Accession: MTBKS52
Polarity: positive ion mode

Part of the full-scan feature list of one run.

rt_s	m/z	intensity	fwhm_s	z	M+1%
1081	117.936	2.9e1	5	-	-
1081	133.970	2.4e1	9	-	-
1081	125.466	2.4e1	10	-	-
1081	140.956	2.0e1	6	-	-
1081	351.864	1.6e1	4	-	-
1081	148.469	1.2e1	12	-	-
1081	203.394	1.2e1	8	-	-
1082	165.447	6.1e1	7	-	-
1082	115.966	5.4e1	4	-	-
1082	148.967	1.9e1	4	-	-
1082	194.920	1.7e1	8	-	-
1082	176.963	1.2e1	4	-	-
1083	165.444	6.6e1	14	-	-
1083	134.472	2.1e1	4	-	-
1083	191.921	1.7e1	2	-	-
1083	152.992	1.7e1	4	-	-
1083	187.957	1.5e1	5	-	-
1083	184.986	2.6e1	3	-	-
1083	200.997	1.4e1	4	-	-
1084	415.753	2.5e1	6	-	-
1084	369.752	1.6e1	6	-	-
1084	262.855	1.5e1	3	-	-
1084	293.838	7.2e1	8	-	-
1084	149.952	2.9e1	11	-	-
1085	410.772	3.9e1	8	-	-
1085	275.887	3.4e1	4	-	-
1085	263.858	3.5e1	7	-	-
1085	185.963	3.1e1	5	-	-
1085	127.456	1.5e1	7	-	-
1085	605.633	1.4e1	5	-	-
1086	144.930	1.6e1	4	-	-
1086	125.470	2.3e1	9	-	-
1086	276.888	1.9e1	2	-	-
1086	186.419	1.5e1	7	-	-
1086	195.921	1.4e1	3	-	-
1086	350.869	1.4e1	6	-	-
1086	109.016	1.2e1	6	-	-
1087	415.745	2.5e1	9	-	-
1087	131.930	1.9e1	4	-	-
1087	143.960	5.9e1	15	-	-
1087	145.933	4.1e1	7	-	-
1087	408.779	3.6e1	6	-	-
1088	318.789	2.1e1	5	-	-
1088	516.677	1.2e1	5	-	-
1089	263.865	3.0e1	7	-	-
1089	117.939	3.0e1	6	-	-
1089	244.865	1.8e1	4	-	-
1089	247.868	1.3e1	3	-	-
1089	134.475	1.1e1	4	-	-
1090	363.788	3.0e1	6	-	-
1091	115.965	3.6e1	4	-	-
1091	210.918	2.0e1	4	-	-
1092	143.957	5.1e1	6	-	-
1092	414.742	4.4e1	4	-	-
1092	217.853	1.1e1	6	-	-
1093	338.842	4.7e1	7	-	-
1094	363.782	2.0e1	5	-	-
1094	145.927	4.0e1	10	-	-
1094	100.930	1.2e1	5	-	-
1095	153.942	1.9e1	6	-	-
1096	410.761	1.5e1	4	-	-
1097	310.842	3.1e1	4	-	-
1097	293.837	2.7e1	3	-	-
1098	111.972	4.2e1	6	-	-
1098	338.839	3.9e1	11	-	-
1098	154.983	3.6e1	7	-	-
1099	186.956	4.9e1	14	-	-
1099	336.869	1.1e1	5	-	-
1100	258.881	7.6e1	11	-	-
1100	304.890	1.4e1	6	-	-
1101	111.968	2.7e1	4	-	-
1101	110.019	1.2e1	4	-	-
1102	182.979	3.8e1	6	-	-
1102	143.958	4.3e1	21	-	-
1103	115.962	2.3e1	5	-	-
1104	234.944	1.8e1	6	-	-
1105	408.776	1.9e1	2	-	-
1105	293.846	1.5e1	4	-	-
1106	310.852	2.3e1	5	-	-
1106	135.941	1.2e1	4	-	-
1106	236.938	1.2e1	7	-	-
1107	142.959	4.6e1	7	-	-
1108	163.939	1.3e1	4	-	-
1108	145.926	3.0e1	3	-	-
1109	258.884	4.5e1	7	-	-
1110	408.784	1.5e1	7	-	-
1110	210.926	1.2e1	7	-	-
1111	117.935	3.7e1	20	-	-
1111	107.948	1.2e1	7	-	-
1112	111.967	1.2e1	8	-	-
1114	146.934	2.4e1	18	-	-
1116	118.942	5.9e1	19	-	-
1116	100.930	2.0e1	12	-	-
1117	145.930	4.2e1	7	-	-
1117	182.981	2.6e1	5	-	-
1117	184.977	1.2e1	7	-	-
1118	338.847	1.9e1	3	-	-
1118	195.910	1.4e1	3	-	-
1119	128.949	5.9e1	11	-	-
1119	143.959	3.9e1	18	-	-
1119	246.865	1.8e1	5	-	-
1120	135.947	2.7e1	16	-	-
1121	236.940	1.1e1	2	-	-
1121	111.972	1.2e1	3	-	-
1122	142.959	2.9e1	4	-	-
1122	414.748	1.3e1	6	-	-
1122	163.945	1.3e1	9	-	-
1123	146.941	1.7e1	5	-	-
1123	112.958	1.1e1	5	-	-
1125	111.967	1.1e1	4	-	-
1125	246.860	2.0e1	9	-	-
1126	142.962	2.8e1	12	-	-
1127	128.953	4.4e1	8	-	-
1127	107.950	2.5e1	18	-	-
1127	193.918	2.2e1	7	-	-
1128	115.967	1.2e1	5	-	-
1129	159.968	1.8e1	3	-	-
1130	112.957	1.1e1	6	-	-
1131	128.949	5.4e1	13	-	-
1133	100.932	2.1e1	8	-	-
1133	163.939	1.8e1	4	-	-
1134	235.865	1.3e1	8	-	-
1135	145.932	4.6e1	6	-	-
1136	139.966	1.8e1	3	-	-
1136	143.958	3.1e1	7	-	-
1136	159.966	2.1e1	2	-	-
1136	258.880	1.7e1	5	-	-
1139	107.947	1.7e1	5	-	-
1139	100.935	1.4e1	4	-	-
1140	146.936	2.6e1	12	-	-
1142	159.961	1.9e1	4	-	-
1143	100.928	1.3e1	4	-	-
1144	130.963	3.0e1	5	-	-
1145	135.947	3.8e1	6	1	13
1148	118.942	6.8e1	30	-	-
1148	145.930	5.3e1	7	-	-
1148	130.967	3.6e1	13	-	-
1148	117.932	4.4e1	6	-	-
1148	143.957	2.6e1	4	-	-
1149	139.958	1.6e1	12	-	-
1150	128.951	4.3e1	13	-	-
1150	117.934	5.1e1	43	-	-
1151	186.958	2.3e1	5	-	-
1154	145.928	4.2e1	5	-	-
1154	408.789	1.2e1	5	-	-
1154	159.961	1.4e1	3	-	-
1156	100.933	1.8e1	6	-	-
1158	118.943	5.2e1	14	-	-
1158	145.933	3.9e1	4	-	-
1158	128.949	3.3e1	7	-	-
1158	146.935	2.1e1	6	-	-
1159	143.954	2.7e1	3	-	-
1161	146.941	1.6e1	4	-	-
1161	100.930	1.2e1	9	-	-
1162	163.940	1.6e1	7	-	-
1164	145.933	4.2e1	5	-	-
1164	130.967	3.6e1	17	-	-
1164	163.937	1.9e1	5	-	-
1166	146.937	1.8e1	3	-	-
